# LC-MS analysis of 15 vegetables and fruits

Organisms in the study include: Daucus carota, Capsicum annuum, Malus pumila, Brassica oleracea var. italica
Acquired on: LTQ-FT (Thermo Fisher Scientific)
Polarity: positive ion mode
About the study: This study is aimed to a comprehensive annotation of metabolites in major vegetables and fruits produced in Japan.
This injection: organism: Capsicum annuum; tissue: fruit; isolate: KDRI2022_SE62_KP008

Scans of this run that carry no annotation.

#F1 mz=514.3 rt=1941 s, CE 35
Mz 197.0 Int 4.3 | Mz 344.3 Int 79.2 | Mz 345.2 Int 100.0 | Mz 368.2 Int 6.6

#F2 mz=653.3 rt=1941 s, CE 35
Mz 245.2 Int 36.3 | Mz 273.1 Int 100.0 | Mz 309.3 Int 18.1 | Mz 375.1 Int 10.7 | Mz 403.1 Int 13.9 | Mz 454.3 Int 36.8 | Mz 471.3 Int 19.8 | Mz 472.3 Int 97.8 | Mz 600.0 Int 25.4 | Mz 635.3 Int 17.2

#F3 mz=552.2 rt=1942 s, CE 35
Mz 342.2 Int 15.9 | Mz 377.3 Int 47.6 | Mz 382.2 Int 18.5 | Mz 405.2 Int 91.7 | Mz 423.2 Int 95.5 | Mz 430.8 Int 8.3 | Mz 507.9 Int 9.9 | Mz 533.4 Int 19.4 | Mz 534.4 Int 100.0 | Mz 535.1 Int 9.0

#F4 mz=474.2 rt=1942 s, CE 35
Mz 327.1 Int 100.0 | Mz 345.2 Int 25.4 | Mz 456.2 Int 19.2

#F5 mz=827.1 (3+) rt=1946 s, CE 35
Mz 338.1 Int 4.4 | Mz 409.0 Int 6.9 | Mz 480.1 Int 10.5 | Mz 991.7 Int 100.0 | Mz 992.7 Int 4.2 | Mz 1027.2 Int 10.5 | Mz 1157.8 Int 4.3

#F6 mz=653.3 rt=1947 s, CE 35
Mz 245.1 Int 53.9 | Mz 273.0 Int 97.6 | Mz 309.2 Int 17.4 | Mz 375.2 Int 17.4 | Mz 403.0 Int 12.4 | Mz 454.3 Int 40.6 | Mz 471.3 Int 17.0 | Mz 472.2 Int 100.0 | Mz 490.3 Int 8.5 | Mz 635.3 Int 13.2

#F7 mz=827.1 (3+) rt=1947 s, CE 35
Mz 338.1 Int 5.8 | Mz 409.1 Int 12.1 | Mz 480.1 Int 17.3 | Mz 991.5 Int 85.6 | Mz 992.2 Int 100.0 | Mz 1027.3 Int 17.5 | Mz 1059.7 Int 7.1 | Mz 1157.6 Int 6.4

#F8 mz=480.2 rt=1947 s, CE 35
Mz 248.1 Int 10.3 | Mz 333.2 Int 4.8 | Mz 377.2 Int 58.7 | Mz 395.1 Int 100.0

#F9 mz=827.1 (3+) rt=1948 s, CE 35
Mz 409.1 Int 6.7 | Mz 480.2 Int 8.7 | Mz 991.6 Int 100.0 | Mz 1027.1 Int 10.3 | Mz 1059.6 Int 7.8

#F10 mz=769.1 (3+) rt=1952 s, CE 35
Mz 698.3 Int 100.0 | Mz 722.0 Int 30.0 | Mz 848.7 Int 31.0 | Mz 913.1 Int 10.2 | Mz 948.5 Int 5.6 | Mz 949.1 Int 7.7 | Mz 1046.5 Int 10.8 | Mz 1047.2 Int 10.5

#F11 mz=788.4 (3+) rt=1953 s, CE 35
Mz 717.6 Int 100.0 | Mz 741.3 Int 28.1 | Mz 877.6 Int 25.8 | Mz 942.0 Int 6.0 | Mz 977.7 Int 9.5 | Mz 1075.6 Int 11.3 | Mz 1076.3 Int 10.9

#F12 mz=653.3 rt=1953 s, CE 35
Mz 245.1 Int 50.1 | Mz 273.1 Int 100.0 | Mz 309.2 Int 20.5 | Mz 375.1 Int 16.6 | Mz 403.2 Int 15.0 | Mz 454.2 Int 42.0 | Mz 471.3 Int 13.6 | Mz 472.3 Int 87.9 | Mz 490.2 Int 8.6 | Mz 635.2 Int 15.4

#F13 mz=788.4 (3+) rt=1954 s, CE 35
Mz 610.3 Int 4.5 | Mz 717.5 Int 100.0 | Mz 741.2 Int 30.4 | Mz 877.6 Int 32.1 | Mz 942.2 Int 11.7 | Mz 977.4 Int 7.6 | Mz 978.0 Int 4.3 | Mz 1075.8 Int 18.5

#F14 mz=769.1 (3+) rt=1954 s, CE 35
Mz 610.3 Int 5.8 | Mz 698.2 Int 100.0 | Mz 721.8 Int 28.1 | Mz 848.6 Int 34.5 | Mz 913.1 Int 11.1 | Mz 948.7 Int 13.8 | Mz 1046.7 Int 18.7

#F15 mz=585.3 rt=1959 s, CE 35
Mz 339.2 Int 17.5 | Mz 410.2 Int 9.1 | Mz 438.3 Int 93.9 | Mz 443.2 Int 100.0 | Mz 567.2 Int 9.0

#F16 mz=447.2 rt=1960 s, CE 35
Mz 247.1 Int 5.1 | Mz 282.0 Int 22.0 | Mz 300.0 Int 100.0 | Mz 334.2 Int 9.8 | Mz 429.2 Int 19.5

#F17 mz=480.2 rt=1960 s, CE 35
Mz 248.1 Int 8.8 | Mz 377.2 Int 48.7 | Mz 395.1 Int 100.0

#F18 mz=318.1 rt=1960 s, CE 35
Mz 138.9 Int 9.5 | Mz 186.9 Int 18.1 | Mz 201.0 Int 5.9 | Mz 300.3 Int 26.0 | Mz 300.9 Int 100.0 | Mz 308.7 Int 6.1

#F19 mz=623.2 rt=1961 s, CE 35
Mz 323.1 Int 100.0 | Mz 448.3 Int 57.8 | Mz 476.3 Int 46.4 | Mz 481.2 Int 5.8 | Mz 494.4 Int 49.8 | Mz 552.5 Int 7.0 | Mz 578.4 Int 5.4 | Mz 582.8 Int 6.7 | Mz 591.1 Int 9.7 | Mz 605.3 Int 38.8

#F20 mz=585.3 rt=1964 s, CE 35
Mz 339.2 Int 15.4 | Mz 410.2 Int 7.5 | Mz 438.2 Int 89.5 | Mz 443.2 Int 100.0 | Mz 567.3 Int 6.4

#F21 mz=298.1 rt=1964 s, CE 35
Mz 135.9 Int 100.0 | Mz 163.0 Int 6.2

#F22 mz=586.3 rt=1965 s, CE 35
Mz 339.1 Int 16.3 | Mz 410.2 Int 5.9 | Mz 438.2 Int 100.0 | Mz 439.2 Int 24.0 | Mz 443.3 Int 98.0 | Mz 444.3 Int 24.0 | Mz 567.2 Int 6.1

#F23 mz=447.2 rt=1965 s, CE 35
Mz 247.1 Int 8.7 | Mz 259.1 Int 12.9 | Mz 282.0 Int 25.1 | Mz 300.0 Int 100.0 | Mz 301.1 Int 7.0 | Mz 319.4 Int 5.4 | Mz 334.2 Int 6.1 | Mz 406.1 Int 4.7 | Mz 429.2 Int 22.1 | Mz 430.2 Int 7.3

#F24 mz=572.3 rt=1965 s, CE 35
Mz 197.0 Int 6.4 | Mz 344.2 Int 100.0 | Mz 383.2 Int 6.9 | Mz 407.2 Int 8.2 | Mz 553.5 Int 6.2 | Mz 554.2 Int 25.2

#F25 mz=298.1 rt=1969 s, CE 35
Mz 135.9 Int 100.0 | Mz 162.9 Int 6.7

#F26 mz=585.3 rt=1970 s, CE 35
Mz 339.1 Int 17.2 | Mz 410.2 Int 7.7 | Mz 438.2 Int 92.1 | Mz 443.2 Int 100.0 | Mz 567.3 Int 6.7

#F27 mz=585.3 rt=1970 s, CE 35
Mz 339.2 Int 16.6 | Mz 410.3 Int 6.0 | Mz 438.3 Int 95.3 | Mz 439.3 Int 14.4 | Mz 443.3 Int 100.0 | Mz 444.3 Int 14.0 | Mz 567.3 Int 7.6

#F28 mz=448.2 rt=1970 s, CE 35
Mz 259.1 Int 100.0 | Mz 277.2 Int 8.7 | Mz 284.1 Int 51.6 | Mz 301.1 Int 71.5 | Mz 302.1 Int 7.1 | Mz 319.2 Int 34.4 | Mz 388.1 Int 9.7 | Mz 406.3 Int 45.8 | Mz 430.2 Int 50.8 | Mz 431.2 Int 12.9

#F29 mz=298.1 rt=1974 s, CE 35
Mz 135.9 Int 100.0 | Mz 163.0 Int 5.8

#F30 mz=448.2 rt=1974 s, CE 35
Mz 259.1 Int 100.0 | Mz 277.2 Int 9.5 | Mz 284.1 Int 54.7 | Mz 301.1 Int 70.9 | Mz 302.2 Int 8.4 | Mz 319.1 Int 32.3 | Mz 388.3 Int 11.6 | Mz 406.3 Int 53.8 | Mz 430.2 Int 51.6 | Mz 431.3 Int 13.4

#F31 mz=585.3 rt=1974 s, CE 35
Mz 339.1 Int 16.1 | Mz 410.3 Int 5.8 | Mz 438.2 Int 98.4 | Mz 439.3 Int 19.9 | Mz 443.3 Int 100.0 | Mz 444.3 Int 17.4 | Mz 567.3 Int 6.5

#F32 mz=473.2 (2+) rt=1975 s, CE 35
Mz 173.1 Int 18.5 | Mz 244.0 Int 23.4 | Mz 315.2 Int 28.7 | Mz 387.3 Int 17.9 | Mz 443.3 Int 16.6 | Mz 464.4 Int 15.4 | Mz 503.3 Int 21.3 | Mz 631.4 Int 100.0 | Mz 702.4 Int 32.3 | Mz 773.3 Int 83.7

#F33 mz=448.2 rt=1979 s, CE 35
Mz 259.1 Int 100.0 | Mz 277.1 Int 9.6 | Mz 284.1 Int 54.4 | Mz 301.1 Int 72.9 | Mz 302.0 Int 8.7 | Mz 319.1 Int 31.9 | Mz 388.2 Int 9.0 | Mz 406.2 Int 50.0 | Mz 430.2 Int 52.7 | Mz 431.2 Int 13.9

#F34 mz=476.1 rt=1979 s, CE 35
Mz 209.1 Int 18.0 | Mz 314.1 Int 78.9 | Mz 330.3 Int 13.9 | Mz 363.1 Int 26.7 | Mz 371.1 Int 53.1 | Mz 422.2 Int 27.8 | Mz 439.2 Int 15.2 | Mz 440.2 Int 19.5 | Mz 457.2 Int 12.5 | Mz 458.3 Int 100.0

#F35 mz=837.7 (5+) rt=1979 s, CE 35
Mz 802.2 Int 23.7 | Mz 810.6 Int 60.9 | Mz 814.1 Int 100.0 | Mz 818.5 Int 42.8 | Mz 821.5 Int 41.4 | Mz 823.9 Int 70.0 | Mz 827.5 Int 71.5 | Mz 1002.1 Int 18.7 | Mz 1006.4 Int 18.5 | Mz 1007.1 Int 34.0

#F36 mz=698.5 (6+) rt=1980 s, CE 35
Mz 675.7 Int 29.4 | Mz 678.7 Int 100.0 | Mz 681.9 Int 24.4 | Mz 682.5 Int 24.9 | Mz 684.7 Int 26.3 | Mz 685.5 Int 37.9 | Mz 686.8 Int 67.2 | Mz 689.8 Int 32.5 | Mz 802.0 Int 15.6 | Mz 805.7 Int 41.9

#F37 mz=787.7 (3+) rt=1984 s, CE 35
Mz 733.0 Int 14.8 | Mz 738.8 Int 100.0 | Mz 770.2 Int 5.3 | Mz 775.9 Int 20.8 | Mz 886.5 Int 10.8 | Mz 936.9 Int 8.6 | Mz 1001.1 Int 24.4 | Mz 1057.9 Int 21.5 | Mz 1058.5 Int 8.5 | Mz 1107.6 Int 44.2

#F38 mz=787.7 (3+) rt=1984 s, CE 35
Mz 726.8 Int 6.8 | Mz 732.9 Int 18.4 | Mz 738.7 Int 100.0 | Mz 775.7 Int 23.6 | Mz 835.9 Int 5.4 | Mz 886.3 Int 9.6 | Mz 936.8 Int 12.7 | Mz 1000.9 Int 24.4 | Mz 1058.0 Int 28.0 | Mz 1107.4 Int 47.8

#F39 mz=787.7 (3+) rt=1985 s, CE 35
Mz 733.2 Int 18.1 | Mz 738.9 Int 100.0 | Mz 776.0 Int 20.5 | Mz 886.5 Int 8.6 | Mz 937.1 Int 10.6 | Mz 1001.2 Int 23.7 | Mz 1058.2 Int 26.9 | Mz 1107.7 Int 44.5

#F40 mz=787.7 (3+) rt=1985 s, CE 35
Mz 733.2 Int 13.2 | Mz 739.0 Int 100.0 | Mz 776.1 Int 21.2 | Mz 886.7 Int 8.2 | Mz 937.5 Int 5.7 | Mz 1001.3 Int 25.0 | Mz 1058.2 Int 28.5 | Mz 1059.0 Int 5.5 | Mz 1107.7 Int 45.5 | Mz 1108.6 Int 5.2

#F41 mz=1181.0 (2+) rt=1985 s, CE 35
Mz 900.4 Int 29.3 | Mz 1028.4 Int 53.5 | Mz 1057.9 Int 50.7 | Mz 1058.6 Int 100.0 | Mz 1098.7 Int 51.3 | Mz 1107.4 Int 80.2 | Mz 1108.0 Int 74.0 | Mz 1163.7 Int 45.8 | Mz 1333.5 Int 32.2 | Mz 1569.5 Int 27.4

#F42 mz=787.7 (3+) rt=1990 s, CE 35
Mz 733.0 Int 15.2 | Mz 738.8 Int 100.0 | Mz 775.9 Int 21.9 | Mz 886.4 Int 9.5 | Mz 936.9 Int 6.9 | Mz 1000.9 Int 18.5 | Mz 1057.9 Int 22.7 | Mz 1058.6 Int 6.7 | Mz 1107.4 Int 32.8 | Mz 1108.0 Int 12.3

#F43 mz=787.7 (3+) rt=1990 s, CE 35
Mz 733.0 Int 11.0 | Mz 738.7 Int 100.0 | Mz 769.9 Int 7.4 | Mz 775.7 Int 25.6 | Mz 835.9 Int 4.0 | Mz 886.4 Int 8.1 | Mz 936.8 Int 9.6 | Mz 1000.9 Int 22.6 | Mz 1057.8 Int 29.9 | Mz 1107.4 Int 47.2

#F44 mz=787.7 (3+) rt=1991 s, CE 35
Mz 733.1 Int 14.4 | Mz 738.9 Int 100.0 | Mz 776.0 Int 23.9 | Mz 836.1 Int 4.9 | Mz 886.5 Int 9.8 | Mz 936.9 Int 6.6 | Mz 1001.2 Int 25.0 | Mz 1058.2 Int 29.7 | Mz 1107.4 Int 20.9 | Mz 1108.0 Int 26.9

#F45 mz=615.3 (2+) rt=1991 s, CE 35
Mz 355.2 Int 6.9 | Mz 373.2 Int 4.7 | Mz 383.0 Int 11.7 | Mz 401.1 Int 14.8 | Mz 415.3 Int 5.7 | Mz 541.8 Int 6.5 | Mz 829.4 Int 100.0 | Mz 830.4 Int 6.1 | Mz 953.5 Int 6.1 | Mz 1082.5 Int 4.9

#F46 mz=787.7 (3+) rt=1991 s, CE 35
Mz 733.2 Int 17.7 | Mz 739.0 Int 100.0 | Mz 776.0 Int 22.5 | Mz 886.6 Int 9.3 | Mz 937.6 Int 4.9 | Mz 1001.2 Int 24.6 | Mz 1058.0 Int 11.1 | Mz 1058.6 Int 20.3 | Mz 1107.8 Int 39.1 | Mz 1108.6 Int 6.6

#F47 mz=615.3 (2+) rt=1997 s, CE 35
Mz 302.0 Int 6.6 | Mz 355.1 Int 6.6 | Mz 383.1 Int 13.1 | Mz 401.1 Int 16.3 | Mz 415.3 Int 6.3 | Mz 541.8 Int 6.0 | Mz 829.4 Int 100.0 | Mz 830.5 Int 12.4 | Mz 953.4 Int 5.9 | Mz 1082.5 Int 7.6

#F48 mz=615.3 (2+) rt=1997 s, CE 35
Mz 302.0 Int 5.0 | Mz 355.1 Int 6.0 | Mz 373.1 Int 5.4 | Mz 383.0 Int 13.6 | Mz 401.1 Int 22.9 | Mz 415.3 Int 6.5 | Mz 541.9 Int 5.3 | Mz 829.4 Int 100.0 | Mz 830.4 Int 34.4 | Mz 953.5 Int 5.4

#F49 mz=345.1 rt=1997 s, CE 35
Mz 175.0 Int 64.2 | Mz 183.0 Int 100.0 | Mz 213.0 Int 10.6 | Mz 270.1 Int 38.3 | Mz 308.8 Int 13.1 | Mz 324.5 Int 15.2 | Mz 326.5 Int 22.3 | Mz 327.3 Int 53.9 | Mz 333.3 Int 13.6 | Mz 336.3 Int 21.4

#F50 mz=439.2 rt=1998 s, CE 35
Mz 235.0 Int 57.2 | Mz 260.1 Int 58.7 | Mz 277.3 Int 71.1 | Mz 302.2 Int 35.4 | Mz 343.2 Int 46.1 | Mz 344.2 Int 68.8 | Mz 403.2 Int 100.0 | Mz 404.3 Int 42.1 | Mz 421.1 Int 61.8 | Mz 422.2 Int 54.6

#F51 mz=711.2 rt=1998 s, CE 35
Mz 367.2 Int 100.0 | Mz 555.1 Int 9.8 | Mz 667.4 Int 10.6 | Mz 681.4 Int 21.0 | Mz 683.8 Int 23.8 | Mz 685.3 Int 18.4 | Mz 692.6 Int 22.2 | Mz 698.0 Int 37.8 | Mz 701.0 Int 15.0 | Mz 701.7 Int 16.0

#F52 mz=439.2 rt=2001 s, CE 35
Mz 235.1 Int 60.1 | Mz 260.1 Int 53.2 | Mz 277.1 Int 83.3 | Mz 302.1 Int 41.0 | Mz 319.3 Int 29.2 | Mz 343.2 Int 47.3 | Mz 344.2 Int 79.6 | Mz 403.2 Int 100.0 | Mz 404.3 Int 42.0 | Mz 422.3 Int 45.7

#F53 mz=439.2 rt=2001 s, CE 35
Mz 236.1 Int 37.2 | Mz 261.1 Int 36.2 | Mz 277.2 Int 42.5 | Mz 278.2 Int 64.4 | Mz 302.2 Int 30.5 | Mz 344.2 Int 50.4 | Mz 345.2 Int 62.4 | Mz 404.3 Int 100.0 | Mz 405.2 Int 41.7 | Mz 423.2 Int 34.7

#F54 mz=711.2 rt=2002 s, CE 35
Mz 367.2 Int 100.0 | Mz 484.4 Int 11.6 | Mz 664.4 Int 13.0 | Mz 667.0 Int 10.3 | Mz 667.7 Int 11.8 | Mz 690.5 Int 19.6 | Mz 693.3 Int 18.4 | Mz 698.3 Int 21.4 | Mz 701.0 Int 17.1 | Mz 702.0 Int 10.7

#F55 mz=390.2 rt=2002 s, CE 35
Mz 183.0 Int 100.0 | Mz 344.8 Int 22.2

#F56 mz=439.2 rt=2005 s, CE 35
Mz 235.1 Int 58.0 | Mz 260.1 Int 54.9 | Mz 277.1 Int 75.7 | Mz 301.3 Int 27.9 | Mz 302.2 Int 32.4 | Mz 343.3 Int 52.9 | Mz 344.3 Int 75.5 | Mz 403.2 Int 100.0 | Mz 404.2 Int 44.8 | Mz 422.3 Int 41.4

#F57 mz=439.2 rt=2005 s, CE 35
Mz 236.1 Int 36.7 | Mz 261.1 Int 46.2 | Mz 277.1 Int 33.6 | Mz 278.1 Int 63.7 | Mz 302.1 Int 35.0 | Mz 344.2 Int 59.2 | Mz 345.3 Int 78.0 | Mz 404.3 Int 100.0 | Mz 405.2 Int 45.1 | Mz 423.3 Int 47.3

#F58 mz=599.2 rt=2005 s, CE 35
Mz 545.2 Int 8.7 | Mz 563.1 Int 63.7 | Mz 581.1 Int 100.0

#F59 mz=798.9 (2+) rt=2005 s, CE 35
Mz 545.3 Int 6.6 | Mz 713.0 Int 100.0 | Mz 765.4 Int 5.2 | Mz 783.4 Int 12.2 | Mz 814.4 Int 17.6 | Mz 866.4 Int 6.4 | Mz 884.4 Int 8.3 | Mz 913.4 Int 4.3 | Mz 1028.4 Int 12.0 | Mz 1127.6 Int 5.8

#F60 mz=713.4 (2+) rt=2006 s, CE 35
Mz 476.1 Int 30.1 | Mz 564.9 Int 18.5 | Mz 575.3 Int 27.8 | Mz 581.2 Int 28.2 | Mz 630.9 Int 25.8 | Mz 639.9 Int 18.5 | Mz 686.3 Int 15.6 | Mz 833.4 Int 19.3 | Mz 932.4 Int 35.3 | Mz 1161.5 Int 100.0

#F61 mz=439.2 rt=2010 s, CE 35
Mz 261.1 Int 43.2 | Mz 277.2 Int 52.4 | Mz 278.2 Int 50.0 | Mz 302.2 Int 39.0 | Mz 344.2 Int 66.3 | Mz 345.2 Int 60.2 | Mz 403.2 Int 31.7 | Mz 404.2 Int 100.0 | Mz 405.2 Int 37.0 | Mz 423.2 Int 37.8

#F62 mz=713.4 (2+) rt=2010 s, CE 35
Mz 476.1 Int 40.7 | Mz 564.8 Int 23.5 | Mz 575.2 Int 32.1 | Mz 581.2 Int 33.0 | Mz 630.7 Int 25.1 | Mz 639.9 Int 21.8 | Mz 833.4 Int 31.3 | Mz 932.4 Int 40.1 | Mz 1161.5 Int 100.0 | Mz 1162.5 Int 21.0

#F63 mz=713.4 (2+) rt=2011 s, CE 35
Mz 476.1 Int 39.0 | Mz 565.1 Int 24.1 | Mz 575.2 Int 29.1 | Mz 581.3 Int 41.9 | Mz 630.9 Int 35.1 | Mz 640.1 Int 22.0 | Mz 833.4 Int 24.2 | Mz 932.4 Int 35.5 | Mz 1161.5 Int 100.0 | Mz 1162.5 Int 49.8

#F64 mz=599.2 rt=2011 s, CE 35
Mz 461.2 Int 5.5 | Mz 545.1 Int 7.4 | Mz 563.1 Int 74.3 | Mz 581.1 Int 100.0

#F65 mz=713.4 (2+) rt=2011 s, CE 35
Mz 476.1 Int 45.2 | Mz 565.1 Int 30.0 | Mz 575.2 Int 40.6 | Mz 581.5 Int 63.6 | Mz 630.9 Int 61.4 | Mz 640.1 Int 31.4 | Mz 833.4 Int 32.6 | Mz 932.4 Int 36.1 | Mz 1161.5 Int 100.0 | Mz 1162.5 Int 64.2

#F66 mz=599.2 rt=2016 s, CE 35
Mz 461.1 Int 5.3 | Mz 545.1 Int 6.4 | Mz 563.1 Int 62.5 | Mz 581.1 Int 100.0

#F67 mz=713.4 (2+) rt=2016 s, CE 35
Mz 476.1 Int 40.2 | Mz 564.9 Int 27.3 | Mz 575.3 Int 28.5 | Mz 581.3 Int 34.0 | Mz 630.8 Int 28.8 | Mz 640.0 Int 22.5 | Mz 833.4 Int 26.7 | Mz 932.4 Int 37.6 | Mz 1161.5 Int 100.0 | Mz 1162.6 Int 18.6

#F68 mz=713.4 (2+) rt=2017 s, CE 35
Mz 476.2 Int 38.4 | Mz 565.0 Int 23.7 | Mz 575.2 Int 31.8 | Mz 581.4 Int 49.0 | Mz 630.9 Int 35.7 | Mz 704.5 Int 22.3 | Mz 833.4 Int 31.3 | Mz 932.4 Int 39.7 | Mz 1161.5 Int 100.0 | Mz 1162.5 Int 53.4

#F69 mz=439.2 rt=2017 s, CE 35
Mz 261.1 Int 30.1 | Mz 277.1 Int 29.4 | Mz 278.2 Int 30.0 | Mz 279.2 Int 34.1 | Mz 345.2 Int 45.2 | Mz 346.1 Int 54.4 | Mz 369.1 Int 30.6 | Mz 405.2 Int 100.0 | Mz 406.2 Int 45.4 | Mz 424.3 Int 40.7

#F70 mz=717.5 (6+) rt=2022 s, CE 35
Mz 690.7 Int 10.7 | Mz 692.5 Int 12.1 | Mz 694.9 Int 11.8 | Mz 696.2 Int 9.3 | Mz 697.8 Int 100.0 | Mz 701.5 Int 41.5 | Mz 704.2 Int 54.3 | Mz 705.9 Int 37.7 | Mz 708.8 Int 21.3 | Mz 828.8 Int 26.9

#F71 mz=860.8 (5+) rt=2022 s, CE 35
Mz 828.7 Int 16.5 | Mz 833.5 Int 66.0 | Mz 837.1 Int 100.0 | Mz 838.2 Int 26.1 | Mz 841.7 Int 37.9 | Mz 844.3 Int 48.4 | Mz 845.2 Int 14.1 | Mz 846.8 Int 67.9 | Mz 850.4 Int 98.5 | Mz 1035.6 Int 30.0

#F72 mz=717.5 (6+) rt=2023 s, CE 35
Mz 691.0 Int 15.2 | Mz 692.7 Int 13.3 | Mz 694.9 Int 17.0 | Mz 697.8 Int 100.0 | Mz 701.6 Int 53.1 | Mz 704.0 Int 36.3 | Mz 704.7 Int 17.6 | Mz 705.9 Int 44.0 | Mz 708.8 Int 32.5 | Mz 828.9 Int 33.2

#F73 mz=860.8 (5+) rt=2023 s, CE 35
Mz 828.7 Int 11.2 | Mz 833.6 Int 62.7 | Mz 837.2 Int 100.0 | Mz 838.3 Int 12.7 | Mz 841.7 Int 36.4 | Mz 844.4 Int 35.1 | Mz 845.2 Int 12.1 | Mz 847.0 Int 52.4 | Mz 850.4 Int 81.3 | Mz 1035.5 Int 26.4

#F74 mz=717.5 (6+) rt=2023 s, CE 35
Mz 689.7 Int 9.1 | Mz 692.6 Int 13.8 | Mz 694.8 Int 9.6 | Mz 697.8 Int 100.0 | Mz 701.5 Int 57.0 | Mz 703.7 Int 16.8 | Mz 704.4 Int 65.4 | Mz 705.8 Int 38.7 | Mz 708.8 Int 22.9 | Mz 828.7 Int 40.6

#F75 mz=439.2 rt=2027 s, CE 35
Mz 235.1 Int 58.2 | Mz 260.1 Int 61.3 | Mz 277.1 Int 83.0 | Mz 302.2 Int 36.3 | Mz 343.2 Int 39.1 | Mz 344.2 Int 72.5 | Mz 367.2 Int 32.3 | Mz 403.3 Int 100.0 | Mz 404.3 Int 46.2 | Mz 422.3 Int 38.2

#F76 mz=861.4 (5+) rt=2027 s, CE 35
Mz 828.7 Int 11.4 | Mz 831.1 Int 12.3 | Mz 833.5 Int 59.2 | Mz 837.2 Int 100.0 | Mz 841.7 Int 39.3 | Mz 844.5 Int 45.1 | Mz 845.3 Int 12.5 | Mz 846.9 Int 50.0 | Mz 850.4 Int 75.8 | Mz 1035.6 Int 30.8

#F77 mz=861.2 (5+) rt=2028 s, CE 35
Mz 833.5 Int 65.2 | Mz 835.6 Int 13.6 | Mz 837.1 Int 100.0 | Mz 838.1 Int 15.1 | Mz 841.2 Int 26.6 | Mz 841.9 Int 26.7 | Mz 844.4 Int 38.8 | Mz 846.7 Int 73.8 | Mz 850.3 Int 76.8 | Mz 1035.9 Int 20.0

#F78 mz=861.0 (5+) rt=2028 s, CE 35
Mz 828.6 Int 20.9 | Mz 833.4 Int 69.2 | Mz 835.5 Int 13.4 | Mz 837.1 Int 100.0 | Mz 838.1 Int 18.0 | Mz 841.6 Int 38.1 | Mz 844.3 Int 45.7 | Mz 846.7 Int 73.3 | Mz 850.3 Int 80.3 | Mz 1035.5 Int 31.2

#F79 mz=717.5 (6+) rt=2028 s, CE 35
Mz 690.9 Int 10.3 | Mz 692.7 Int 14.0 | Mz 694.9 Int 13.9 | Mz 697.8 Int 100.0 | Mz 701.5 Int 48.7 | Mz 703.6 Int 13.5 | Mz 704.4 Int 51.8 | Mz 705.9 Int 34.6 | Mz 708.8 Int 21.8 | Mz 828.8 Int 29.5

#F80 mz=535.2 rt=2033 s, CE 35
Mz 188.1 Int 55.1 | Mz 205.1 Int 100.0 | Mz 517.3 Int 4.6 | Mz 526.6 Int 4.4

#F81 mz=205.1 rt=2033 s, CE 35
Mz 188.0 Int 100.0

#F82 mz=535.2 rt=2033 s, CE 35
Mz 188.0 Int 47.7 | Mz 189.1 Int 35.3 | Mz 205.0 Int 86.7 | Mz 206.0 Int 100.0 | Mz 389.3 Int 14.6 | Mz 435.4 Int 14.8 | Mz 474.3 Int 10.5 | Mz 517.7 Int 9.6 | Mz 518.5 Int 21.9 | Mz 526.9 Int 8.6

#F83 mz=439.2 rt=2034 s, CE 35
Mz 235.2 Int 62.3 | Mz 260.1 Int 67.9 | Mz 277.2 Int 95.0 | Mz 302.1 Int 52.0 | Mz 343.2 Int 60.4 | Mz 344.2 Int 94.7 | Mz 367.3 Int 42.0 | Mz 403.2 Int 100.0 | Mz 404.2 Int 50.4 | Mz 422.2 Int 55.0

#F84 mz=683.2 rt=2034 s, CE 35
Mz 353.1 Int 100.0

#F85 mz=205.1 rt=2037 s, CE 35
Mz 188.0 Int 100.0

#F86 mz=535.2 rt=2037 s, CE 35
Mz 187.9 Int 48.7 | Mz 205.0 Int 100.0 | Mz 517.2 Int 5.4

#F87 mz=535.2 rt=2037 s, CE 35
Mz 188.0 Int 46.9 | Mz 189.1 Int 41.0 | Mz 205.0 Int 99.1 | Mz 206.0 Int 100.0 | Mz 389.3 Int 4.9 | Mz 435.3 Int 5.5 | Mz 447.1 Int 6.2 | Mz 510.7 Int 5.2 | Mz 518.3 Int 14.0 | Mz 526.6 Int 5.3

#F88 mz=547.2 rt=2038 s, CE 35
Mz 188.0 Int 44.3 | Mz 205.0 Int 100.0

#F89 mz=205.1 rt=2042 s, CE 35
Mz 188.0 Int 100.0

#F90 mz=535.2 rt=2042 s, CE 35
Mz 188.0 Int 37.4 | Mz 205.1 Int 100.0 | Mz 285.1 Int 6.3 | Mz 373.2 Int 11.1 | Mz 463.8 Int 5.0 | Mz 491.6 Int 5.5 | Mz 517.4 Int 8.0

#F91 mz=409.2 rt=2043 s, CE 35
Mz 188.0 Int 35.9 | Mz 205.0 Int 100.0

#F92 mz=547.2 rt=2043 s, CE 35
Mz 188.0 Int 47.3 | Mz 205.1 Int 100.0

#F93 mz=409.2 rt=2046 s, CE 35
Mz 188.0 Int 34.7 | Mz 205.0 Int 100.0

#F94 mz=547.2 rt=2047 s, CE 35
Mz 188.0 Int 47.0 | Mz 205.0 Int 100.0

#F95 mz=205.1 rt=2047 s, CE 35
Mz 188.2 Int 5.2 | Mz 189.0 Int 100.0

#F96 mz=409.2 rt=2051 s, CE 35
Mz 188.1 Int 35.1 | Mz 205.0 Int 100.0 | Mz 391.1 Int 4.1

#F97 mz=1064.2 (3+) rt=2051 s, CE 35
Mz 610.3 Int 5.7 | Mz 993.0 Int 65.4 | Mz 1016.7 Int 16.2 | Mz 1106.8 Int 5.0 | Mz 1290.8 Int 100.0 | Mz 1346.4 Int 5.1 | Mz 1355.4 Int 15.1 | Mz 1390.9 Int 15.0 | Mz 1489.0 Int 7.0

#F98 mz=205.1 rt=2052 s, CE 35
Mz 188.9 Int 100.0

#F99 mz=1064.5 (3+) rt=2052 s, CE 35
Mz 610.3 Int 7.5 | Mz 993.2 Int 100.0 | Mz 1016.8 Int 20.2 | Mz 1142.4 Int 8.1 | Mz 1290.6 Int 54.7 | Mz 1291.3 Int 81.7 | Mz 1346.9 Int 5.8 | Mz 1355.3 Int 15.4 | Mz 1390.9 Int 19.7 | Mz 1489.3 Int 6.2

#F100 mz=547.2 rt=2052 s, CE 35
Mz 188.1 Int 45.3 | Mz 189.0 Int 10.2 | Mz 205.0 Int 100.0 | Mz 206.0 Int 22.5 | Mz 529.2 Int 7.9 | Mz 530.2 Int 6.3
